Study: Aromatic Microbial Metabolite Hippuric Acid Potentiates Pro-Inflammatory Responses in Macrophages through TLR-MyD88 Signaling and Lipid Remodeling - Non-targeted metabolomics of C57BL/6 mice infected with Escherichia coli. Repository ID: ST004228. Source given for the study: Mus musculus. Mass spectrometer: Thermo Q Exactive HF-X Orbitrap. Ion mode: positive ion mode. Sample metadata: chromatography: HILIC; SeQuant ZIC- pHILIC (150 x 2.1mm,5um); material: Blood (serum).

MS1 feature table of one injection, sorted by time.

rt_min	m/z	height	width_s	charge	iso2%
2.08	175.1486	1.2e5	10	-	-
2.08	429.0894	1.2e5	7	-	-
2.08	191.1072	1.1e5	10	-	-
2.10	332.3317	2.1e5	17	-	-
2.10	327.3820	1.8e5	10	-	-
2.10	237.1491	1.3e5	43	-	-
2.12	124.0857	4.7e5	20	-	-
2.12	106.0752	2.1e5	19	-	-
2.14	130.1594	2.2e6	108	-	-
2.14	125.1005	2.1e5	11	-	-
2.14	100.1124	1.5e5	9	-	-
2.14	304.3005	1.3e5	17	-	-
2.14	279.2326	1.3e5	17	-	-
2.14	184.1055	1.2e5	15	-	-
2.14	141.0550	1.1e5	16	-	-
2.15	61.0400	2.6e6	35	-	-
2.15	313.9838	1.2e5	24	-	-
2.17	128.9539	1.6e5	16	-	-
2.21	425.7752	1.5e5	19	-	-
2.23	247.2273	1.0e5	10	-	-
2.25	333.2064	1.8e5	10	-	-
2.25	396.9168	1.6e5	22	-	-
2.25	163.0394	1.5e5	32	-	-
2.25	357.7169	1.3e5	12	-	-
2.29	150.0635	1.1e5	10	-	-
2.30	279.1894	1.3e5	20	-	-
2.30	274.1654	1.3e5	19	-	-
2.32	254.1585	1.5e5	17	-	-
2.32	147.1020	1.4e5	29	-	-
2.34	192.1236	1.3e5	19	-	-
2.36	282.2797	1.5e5	40	-	-
2.36	244.2278	1.4e5	11	-	-
2.36	389.5892	1.3e5	11	-	-
2.36	243.1233	1.2e5	15	-	-
2.36	150.1130	1.1e5	9	-	-
2.38	105.0701	2.4e5	6	-	-
2.38	236.2226	1.2e5	17	-	-
2.40	212.1650	1.3e5	10	-	-
2.42	194.0851	4.6e6	5	-	-
2.42	498.8046	1.9e5	37	-	-
2.42	295.2275	1.2e5	9	-	-
2.42	159.1021	1.1e5	6	-	-
2.42	186.1323	1.1e5	11	-	-
2.44	191.1436	1.4e5	29	-	-
2.44	221.1177	1.2e5	19	-	-
2.45	327.2019	1.5e5	64	-	-
2.45	464.1445	1.2e5	12	-	-
2.47	114.0893	2.1e5	56	-	-
2.47	259.1698	1.6e5	41	-	-
2.47	322.2125	1.5e5	23	-	-
2.47	429.0895	1.3e5	26	-	-
2.47	137.0601	1.2e5	12	-	-
2.49	213.0950	1.6e5	7	-	-
2.49	97.1015	1.4e5	12	-	-
2.49	430.2445	1.2e5	9	-	-
2.49	135.1050	1.1e5	14	-	-
2.49	251.1647	1.1e5	16	-	-
2.51	585.3183	1.9e5	36	-	-
2.51	114.0941	1.6e5	16	-	-
2.51	730.4650	1.4e5	28	-	-
2.51	199.0566	1.2e5	21	-	-
2.51	350.2073	1.2e5	18	-	-
2.53	599.3914	1.8e5	42	-	-
2.53	297.2430	1.2e5	19	-	-
2.53	281.2481	1.2e5	21	-	-
2.55	202.1807	5.1e6	8	-	-
2.55	369.1257	1.2e5	9	-	-
2.57	221.1704	3.3e6	28	2	-
2.57	441.3330	2.5e5	24	-	-
2.57	199.1335	1.5e5	39	-	-
2.57	79.3849	1.5e5	38	-	-
2.57	106.0866	1.4e5	18	-	-
2.57	175.1122	1.1e5	14	-	-
2.57	151.1486	1.0e5	15	-	-
2.59	362.7595	2.1e5	46	-	-
2.59	86.0967	1.6e5	21	-	-
2.59	686.5578	1.5e5	30	-	-
2.59	485.2908	1.5e5	33	-	-
2.59	165.1279	1.4e5	38	-	-
2.59	374.5790	1.3e5	9	-	-
2.59	324.2022	1.1e5	10	-	-
2.59	264.1448	1.0e5	10	-	-
2.60	105.0702	3.2e5	31	-	-
2.60	420.2771	1.9e5	26	-	-
2.62	272.1861	1.3e6	24	1	-
2.62	105.1107	1.7e5	13	-	-
2.62	227.1647	1.7e5	97	-	-
2.62	175.1486	1.0e5	20	-	-
2.66	246.2069	1.9e6	24	-	-
2.66	485.3595	2.4e5	30	-	-
2.66	140.0111	1.5e5	43	-	-
2.66	144.1023	1.5e5	97	-	-
2.66	212.1650	1.4e5	33	-	-
2.66	265.1804	1.3e5	25	-	-
2.66	208.1914	1.2e5	27	-	-
2.68	83.0606	1.5e6	47	-	-
2.68	388.2548	2.8e5	24	-	-
2.68	200.2015	2.8e5	169	-	-
2.68	240.1527	2.1e5	68	-	-
2.68	253.1440	1.8e5	44	-	-
